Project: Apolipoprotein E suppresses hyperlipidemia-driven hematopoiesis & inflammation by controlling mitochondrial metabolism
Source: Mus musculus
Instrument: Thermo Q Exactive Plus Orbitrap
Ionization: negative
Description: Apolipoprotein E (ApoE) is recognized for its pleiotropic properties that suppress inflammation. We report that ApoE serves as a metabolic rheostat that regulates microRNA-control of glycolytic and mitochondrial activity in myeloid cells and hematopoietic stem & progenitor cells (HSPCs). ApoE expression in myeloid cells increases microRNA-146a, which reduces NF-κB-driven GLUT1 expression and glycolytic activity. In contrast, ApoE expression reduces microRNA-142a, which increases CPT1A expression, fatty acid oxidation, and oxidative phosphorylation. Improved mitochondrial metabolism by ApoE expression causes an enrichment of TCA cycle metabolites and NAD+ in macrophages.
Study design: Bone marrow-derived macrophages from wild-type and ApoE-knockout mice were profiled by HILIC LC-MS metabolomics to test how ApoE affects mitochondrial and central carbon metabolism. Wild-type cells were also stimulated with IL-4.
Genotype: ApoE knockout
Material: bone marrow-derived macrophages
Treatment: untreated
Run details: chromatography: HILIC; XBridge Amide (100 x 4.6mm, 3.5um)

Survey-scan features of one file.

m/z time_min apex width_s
243.8994 0.14 5.5e5 7
161.9137 0.14 3.0e5 9
245.8947 0.14 2.1e5 7
134.9002 0.14 1.2e5 21
216.8804 0.14 1.0e5 9
136.8988 0.14 7.9e4 16
257.8192 0.14 7.6e4 7
225.9269 0.14 7.0e4 9
218.8763 0.14 5.8e4 9
134.9378 0.14 4.5e4 9
165.9351 0.14 4.1e4 11
125.9289 0.14 3.6e4 9
134.8906 0.26 8.1e4 33
128.0354 0.29 9.2e5 26
88.0407 0.31 1.1e6 14
69.0095 0.31 9.1e5 16
118.9999 0.34 3.4e4 47
119.0307 0.40 8.0e4 33
136.8988 0.40 5.0e4 35
91.0303 0.46 2.8e5 26
69.0095 0.58 9.3e5 14
143.0360 0.58 4.6e4 72
119.0172 0.63 6.7e5 14
91.0303 0.66 2.6e5 23
119.0311 0.69 8.6e4 42
119.0172 0.72 6.4e5 26
125.9001 0.72 4.2e4 19
346.0272 0.78 3.4e4 108
114.9209 0.81 5.3e4 9
144.0315 0.81 3.5e4 35
116.9726 0.84 6.7e5 31
125.9002 0.84 5.2e4 17
73.0296 0.92 4.2e5 19
60.0196 0.92 4.9e4 16
119.0314 0.95 7.7e4 16
154.9958 0.95 3.8e4 79
119.0703 0.95 3.3e4 66
119.0308 0.98 8.9e4 44
141.0115 0.98 8.9e4 38
140.9730 0.98 3.4e4 14
116.9726 1.01 7.8e5 51
272.8832 1.04 7.8e4 129
141.0625 1.07 3.8e4 40
125.9000 1.13 4.5e4 17
73.0296 1.22 4.1e5 12
118.9999 1.22 3.7e4 49
114.9207 1.33 3.6e4 19
119.0308 1.36 7.3e4 30
141.0228 1.42 9.5e4 163
114.9206 1.45 3.6e4 12
141.0126 1.48 7.7e4 35
91.0303 1.51 2.6e5 7
128.0354 1.54 1.0e6 65
124.9994 1.54 5.8e4 140
141.0627 1.54 3.8e4 61
119.0308 1.59 7.5e4 30
73.0296 1.62 4.4e5 42
60.0197 1.62 5.0e4 9
305.0822 1.62 4.3e4 9
119.0255 1.62 3.7e4 89
128.0354 1.65 9.9e5 12
278.0104 1.68 3.9e4 45
91.0303 1.71 2.4e5 12
114.9208 1.74 3.3e4 31
88.0407 1.77 1.1e6 12
91.0303 1.83 2.8e5 10
125.9002 1.83 1.0e5 30
141.0116 1.83 8.9e4 82
154.9955 1.83 3.9e4 66
140.9719 1.83 3.7e4 49
119.0004 1.83 3.4e4 24
158.9392 1.86 1.0e6 14
123.9021 1.88 2.7e5 96
60.0197 1.88 4.5e4 23
314.9307 1.88 3.4e4 140
128.0354 1.91 9.9e5 14
119.0308 1.91 8.2e4 66
114.9364 1.91 6.9e4 94
211.9313 1.97 3.8e4 108
119.0172 2.00 6.5e5 66
116.9343 2.00 4.6e4 44
127.8974 2.00 4.3e4 70
125.9003 2.03 9.9e4 44
141.0126 2.03 9.7e4 9
119.0314 2.03 7.6e4 33
119.0704 2.09 3.3e4 65
354.9850 2.20 6.1e4 79
114.9206 2.20 3.6e4 19
128.0354 2.23 9.8e5 16
116.9343 2.23 4.1e4 38
116.9726 2.26 8.5e5 68
267.0791 2.26 4.9e4 28
321.0054 2.26 4.6e4 45
141.0245 2.26 4.4e4 148
242.0295 2.26 3.7e4 30
119.1702 2.26 3.4e4 46
277.0073 2.29 9.3e5 93
73.0296 2.29 4.2e5 14
91.0303 2.29 3.0e5 24
319.0081 2.29 1.4e5 75
281.0013 2.29 1.2e5 40
141.0113 2.29 9.7e4 35
143.0364 2.29 4.9e4 40
141.1914 2.29 4.6e4 37
356.9818 2.29 3.9e4 54
268.0944 2.29 3.7e4 19
243.0275 2.32 4.1e5 73
92.9280 2.32 3.1e5 136
327.0676 2.32 8.3e4 37
243.0460 2.32 8.0e4 103
351.1121 2.32 5.8e4 23
304.9792 2.32 5.3e4 12
245.0432 2.32 3.6e4 44
190.9705 2.35 2.1e5 26
192.9675 2.35 1.6e5 35
156.9843 2.35 6.9e4 107
194.9645 2.35 3.5e4 26
91.0303 2.38 2.6e5 7
273.0566 2.38 7.1e4 61
277.0962 2.41 7.5e4 33
314.9804 2.41 5.5e4 38
140.9716 2.41 4.0e4 26
83.0254 2.47 4.6e5 66
154.0372 2.47 1.5e5 16
252.9787 2.47 1.4e5 107
398.1048 2.47 7.0e4 42
237.9525 2.47 5.7e4 114
283.0287 2.47 5.2e4 33
143.0356 2.47 4.2e4 101
114.9207 2.47 4.1e4 21
154.9956 2.47 3.7e4 47
119.0172 2.49 6.6e5 21
236.9529 2.49 3.9e5 131
141.0126 2.49 1.0e5 41
141.0115 2.49 9.7e4 52
259.0410 2.49 5.0e4 87
175.0014 2.52 2.5e5 122
128.0354 2.55 1.0e6 11
250.9817 2.55 3.7e5 110
293.0286 2.55 5.2e4 26
371.1050 2.55 3.7e4 37
251.9809 2.64 3.6e4 65
173.0044 2.67 6.8e5 138
210.9317 2.67 3.9e5 159
75.0089 2.67 3.6e5 11
288.9090 2.67 8.6e4 155
575.9252 2.67 7.8e4 9
208.9347 2.70 1.0e6 159
398.9373 2.70 3.3e5 9
91.0303 2.70 2.6e5 19
525.9411 2.70 1.9e5 9
448.9341 2.70 1.1e5 7
119.0314 2.70 8.6e4 18
119.0307 2.70 8.1e4 48
328.9593 2.70 5.5e4 107
261.4998 2.70 4.7e4 11
141.0625 2.70 3.9e4 35
174.0039 2.70 3.5e4 89
460.9338 2.70 3.4e4 7
298.9433 2.73 4.2e5 11
348.9402 2.73 1.1e5 11
359.9963 2.73 7.8e4 11
125.9002 2.73 6.5e4 12
156.9858 2.73 6.1e4 17
121.0314 2.73 3.9e4 54
539.9565 2.73 3.6e4 9
119.0702 2.73 3.4e4 33
69.0095 2.76 9.6e5 16
507.0531 2.76 2.7e5 11
612.9573 2.76 2.2e5 10
284.1142 2.76 2.2e5 12
286.9121 2.76 2.0e5 150
284.0527 2.76 7.9e4 7
60.0198 2.76 4.8e4 26
248.9465 2.76 4.5e4 7
310.9024 2.79 3.9e4 12
512.9604 2.82 9.5e5 10
259.0361 2.82 9.4e5 9
105.9604 2.82 1.8e5 9
239.0670 2.82 1.5e5 7
468.9710 2.82 1.5e5 10
489.2779 2.82 1.3e5 14
462.9636 2.82 1.2e5 9
125.9004 2.82 7.6e4 10
244.9082 2.82 6.5e4 9
246.9054 2.82 6.2e4 7
312.1101 2.82 5.8e4 12
298.0936 2.82 4.1e4 9
418.9741 2.82 3.5e4 7
473.2831 2.85 1.1e6 10
368.9773 2.85 9.4e5 8
270.1348 2.85 8.8e5 10
351.2216 2.85 5.5e5 8
314.1248 2.85 5.2e5 17
321.2109 2.85 2.5e5 7
465.3052 2.85 2.4e5 9
317.1399 2.85 2.0e5 10
98.9490 2.85 1.7e5 10
637.3097 2.85 1.4e5 14
485.2220 2.85 9.0e4 7
349.2423 2.85 8.7e4 7
654.1124 2.85 7.7e4 7
160.9353 2.85 6.6e4 10
335.2264 2.85 6.1e4 7
100.9461 2.85 5.5e4 8
407.2479 2.85 4.2e4 7
301.1408 2.85 4.0e4 16
279.1639 2.87 8.4e5 8
330.0343 2.87 7.4e5 8
337.2059 2.87 4.3e5 10
323.1901 2.87 3.9e5 10
395.2481 2.87 3.5e5 8
291.0910 2.87 3.5e5 12
362.9702 2.87 2.5e5 8
105.9894 2.87 1.5e5 12
318.9805 2.87 1.1e5 7
148.9527 2.87 9.3e4 8
365.2009 2.87 6.9e4 7
719.1540 2.87 6.6e4 7
721.1524 2.87 4.9e4 7
256.1193 2.90 9.1e5 13
315.0753 2.90 7.6e5 17
268.9831 2.90 6.9e5 10
243.1239 2.90 5.2e5 10
309.1745 2.90 4.5e5 8
671.2702 2.90 3.1e5 8
367.2155 2.90 2.7e5 17
381.2322 2.90 2.6e5 10
387.0981 2.90 2.4e5 12
155.1443 2.90 2.4e5 15
166.0444 2.90 2.1e5 15
799.0154 2.90 1.7e5 8
439.2743 2.90 1.6e5 13
404.2197 2.90 1.2e5 8
363.1253 2.90 1.0e5 8
507.1865 2.90 9.2e4 7
347.1515 2.90 8.8e4 7
334.0284 2.90 8.2e4 8
645.1337 2.90 7.0e4 7
647.1313 2.90 6.6e4 7
720.1537 2.90 6.3e4 7
446.1909 2.90 5.9e4 7
61.0204 2.90 5.3e4 28
391.2528 2.90 3.7e4 7
867.5253 2.93 7.2e5 8
841.5103 2.93 6.8e5 10
865.5104 2.93 6.6e5 10
843.5254 2.93 4.9e5 8
869.5400 2.93 3.5e5 8
465.2897 2.93 3.4e5 12
91.0222 2.93 3.2e5 13
149.0097 2.93 3.0e5 15
435.2065 2.93 2.2e5 12
138.8902 2.93 1.6e5 17
353.2006 2.93 1.5e5 22
134.8892 2.93 1.3e5 7
425.2579 2.93 1.2e5 13
282.9484 2.93 1.0e5 8
77.2602 2.93 9.3e4 7
287.1432 2.93 9.0e4 10
377.2372 2.93 7.7e4 8
501.2168 2.93 6.6e4 8
698.2925 2.93 6.1e4 8
598.3148 2.93 4.9e4 7
241.0567 2.96 9.5e5 12
225.0622 2.96 9.0e5 15
819.5236 2.96 4.2e5 10
167.0379 2.96 3.9e5 13
153.8688 2.96 2.9e5 8
821.5379 2.96 2.4e5 8
817.5079 2.96 2.3e5 10
845.5396 2.96 2.1e5 8
251.1327 2.96 2.0e5 12
426.9689 2.96 2.0e5 8
155.8658 2.96 2.0e5 8
224.0278 2.96 1.8e5 12
215.0385 2.96 1.7e5 12
411.2422 2.96 1.6e5 12
423.3275 2.96 1.3e5 7
197.8081 2.96 1.3e5 7
218.9863 2.96 1.2e5 8
225.0254 2.96 1.2e5 12
299.0810 2.96 1.0e5 8
272.1196 2.96 1.0e5 8
262.9760 2.96 9.0e4 7
340.1076 2.96 8.7e4 13
483.2995 2.96 8.1e4 8
226.0614 2.96 7.4e4 10
258.0409 2.96 5.7e4 7
462.0683 2.99 9.9e5 10
132.9004 2.99 9.5e5 12
653.3042 2.99 7.3e5 10
166.0406 2.99 5.8e5 13
249.1498 2.99 3.3e5 10
349.2060 2.99 2.8e5 12
437.2222 2.99 2.7e5 12
261.9777 2.99 2.2e5 10
240.0151 2.99 2.2e5 10
443.2479 2.99 1.7e5 7
329.1911 2.99 1.7e5 12
795.5238 2.99 1.6e5 8
323.2599 2.99 1.6e5 12
612.3324 2.99 1.3e5 10
290.9971 2.99 1.3e5 8
321.1747 2.99 1.0e5 12
455.2684 2.99 9.5e4 8
644.3213 2.99 7.8e4 8
377.2009 2.99 6.3e4 8
194.9061 3.01 5.9e5 8
373.0970 3.01 4.1e5 10
349.1697 3.01 3.8e5 10
596.3354 3.01 3.7e5 8
547.2612 3.01 3.6e5 8
237.1169 3.01 3.5e5 10
467.3054 3.01 3.0e5 8
456.9732 3.01 2.8e5 8
264.1608 3.01 2.6e5 8
198.8612 3.01 2.6e5 12
226.0182 3.01 2.5e5 8
196.8641 3.01 2.3e5 12
236.9530 3.01 2.1e5 8
307.1591 3.01 1.9e5 13
275.0361 3.01 1.8e5 8
203.0022 3.01 1.7e5 12
171.8316 3.01 1.6e5 10
397.2265 3.01 1.5e5 17
245.1032 3.01 1.4e5 10
270.0655 3.01 1.3e5 8
437.2581 3.01 1.3e5 7
353.0495 3.01 1.3e5 13
274.1246 3.01 1.2e5 8
481.2823 3.01 1.2e5 8
409.4057 3.01 1.1e5 7
202.0262 3.01 9.4e4 17
271.0412 3.01 9.2e4 15
200.8582 3.01 8.9e4 7
387.1124 3.01 8.8e4 8
300.0679 3.01 8.3e4 7
236.9713 3.01 8.3e4 57
398.1051 3.01 7.9e4 10
379.1803 3.01 7.9e4 8
212.9795 3.04 1.0e6 12
365.1402 3.04 9.3e5 10
242.1764 3.04 7.4e5 8
208.9349 3.04 7.3e5 10
223.1012 3.04 6.1e5 10
165.0196 3.04 3.4e5 10
335.1539 3.04 3.3e5 10
169.8342 3.04 3.1e5 10
167.8370 3.04 2.4e5 12
256.0501 3.04 2.0e5 8
367.3591 3.04 2.0e5 10
404.1512 3.04 2.0e5 8
293.1433 3.04 1.9e5 8
396.3491 3.04 1.9e5 8
295.1226 3.04 1.6e5 12
223.0648 3.04 1.6e5 10
344.0138 3.04 1.5e5 7
348.0240 3.04 1.5e5 10
247.1706 3.04 1.4e5 7
514.2569 3.04 1.4e5 7
341.2338 3.04 1.0e5 7
403.1924 3.04 8.8e4 10
60.0200 3.04 7.1e4 20
341.1613 3.07 8.2e5 10
229.0542 3.07 6.4e5 10
221.1549 3.07 6.3e5 8
242.0344 3.07 6.3e5 12
279.1275 3.07 5.8e5 10
512.2405 3.07 5.0e5 8
214.0723 3.07 4.5e5 10
325.3116 3.07 4.3e5 10
390.2403 3.07 4.3e5 8
311.1868 3.07 4.1e5 12
437.2917 3.07 3.9e5 8
297.2074 3.07 3.5e5 13
235.1706 3.07 3.5e5 10
321.1384 3.07 3.4e5 10
234.1502 3.07 3.3e5 8
437.2416 3.07 3.0e5 10
405.2079 3.07 2.7e5 8
252.0736 3.07 2.7e5 7
393.2785 3.07 2.7e5 7
308.0450 3.07 2.2e5 8
463.3072 3.07 2.0e5 7
262.0359 3.07 2.0e5 7
371.0668 3.07 1.8e5 7
251.1655 3.07 1.7e5 10
363.1489 3.07 1.5e5 12
465.3230 3.07 1.4e5 7
359.1653 3.07 1.4e5 7
248.1659 3.07 1.4e5 8
233.0493 3.07 1.4e5 8
447.0644 3.07 1.3e5 15
254.0343 3.07 1.2e5 7
273.0983 3.07 1.1e5 17
439.3075 3.07 1.1e5 7
399.3126 3.07 1.1e5 8
312.0399 3.07 1.1e5 10
363.1851 3.07 1.1e5 12
